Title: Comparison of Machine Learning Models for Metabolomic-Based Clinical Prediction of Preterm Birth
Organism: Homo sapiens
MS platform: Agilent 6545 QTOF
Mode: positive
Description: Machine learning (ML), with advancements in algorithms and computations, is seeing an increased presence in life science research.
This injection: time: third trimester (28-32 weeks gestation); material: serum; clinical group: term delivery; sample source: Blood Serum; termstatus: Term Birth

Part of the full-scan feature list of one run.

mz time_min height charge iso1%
123.117 1.21 5.9e2 - -
111.020 1.21 5.5e2 - -
185.164 1.21 5.1e2 - -
190.052 1.21 4.8e2 - -
235.997 1.21 4.0e2 - -
288.104 1.21 3.5e2 - -
268.960 1.21 3.4e2 - -
315.001 1.21 3.2e2 - -
318.996 1.21 2.9e2 - -
143.117 1.21 9.8e2 - -
104.053 1.21 9.7e2 - -
152.069 1.21 8.1e2 - -
176.091 1.21 8.0e2 - -
218.174 1.21 7.5e2 - -
269.086 1.21 7.5e2 - -
204.123 1.21 7.3e2 - -
205.029 1.21 7.0e2 - -
214.002 1.21 6.8e2 - -
199.107 1.21 6.4e2 - -
156.102 1.21 6.2e2 - -
200.164 1.21 6.1e2 - -
366.114 1.21 6.0e2 - -
297.012 1.21 6.0e2 - -
103.994 1.21 6.0e2 - -
154.084 1.21 5.8e2 - -
184.058 1.21 5.5e2 - -
252.987 1.21 5.3e2 - -
128.070 1.21 5.3e2 - -
204.062 1.21 5.3e2 - -
214.107 1.21 5.1e2 - -
295.064 1.21 5.1e2 - -
229.974 1.21 5.0e2 - -
260.043 1.21 5.0e2 - -
113.034 1.21 4.9e2 - -
84.044 1.21 4.6e2 - -
226.044 1.21 4.6e2 - -
160.133 1.21 4.5e2 - -
194.117 1.21 4.4e2 - -
230.139 1.21 4.3e2 - -
224.127 1.21 4.2e2 - -
326.122 1.21 4.2e2 - -
244.124 1.21 4.1e2 - -
258.132 1.21 4.1e2 - -
237.002 1.21 3.9e2 - -
148.096 1.21 3.9e2 - -
234.169 1.21 3.6e2 - -
205.067 1.21 3.5e2 - -
260.113 1.21 3.4e2 - -
234.132 1.21 3.0e2 - -
172.169 1.21 3.0e2 - -
143.032 1.22 9.5e2 - -
224.089 1.22 9.2e2 - -
320.157 1.22 9.0e2 - -
217.103 1.22 8.9e2 - -
246.205 1.22 7.7e2 - -
275.109 1.22 7.6e2 - -
299.029 1.22 7.4e2 - -
240.083 1.22 7.2e2 - -
145.021 1.22 6.9e2 - -
334.092 1.22 6.7e2 - -
140.041 1.22 6.5e2 - -
318.078 1.22 6.5e2 - -
124.075 1.22 6.5e2 - -
232.122 1.22 6.4e2 - -
125.071 1.22 5.8e2 - -
216.123 1.22 5.8e2 - -
233.033 1.22 5.6e2 - -
303.030 1.22 5.5e2 - -
215.139 1.22 5.2e2 - -
114.531 1.22 5.1e2 - -
225.122 1.22 5.0e2 - -
328.221 1.22 5.0e2 - -
216.097 1.22 4.9e2 - -
289.149 1.22 4.6e2 - -
196.096 1.22 4.5e2 - -
152.002 1.22 4.5e2 - -
226.068 1.22 4.1e2 - -
299.195 1.22 4.1e2 - -
228.123 1.22 3.8e2 - -
200.127 1.22 3.8e2 - -
149.080 1.22 3.8e2 - -
218.103 1.22 3.7e2 - -
191.021 1.22 3.7e2 - -
327.189 1.22 3.6e2 - -
234.098 1.22 3.6e2 - -
114.091 1.22 3.4e2 - -
307.099 1.22 3.3e2 - -
226.107 1.22 3.1e2 - -
188.092 1.22 3.0e2 - -
250.104 1.22 2.7e2 - -
217.155 1.23 9.5e2 - -
305.119 1.23 8.9e2 - -
233.981 1.23 8.8e2 - -
85.510 1.23 7.2e2 - -
91.017 1.23 6.2e2 - -
160.097 1.23 6.2e2 - -
209.089 1.23 5.6e2 - -
216.054 1.23 5.2e2 - -
146.117 1.23 5.1e2 - -
196.973 1.23 4.9e2 - -
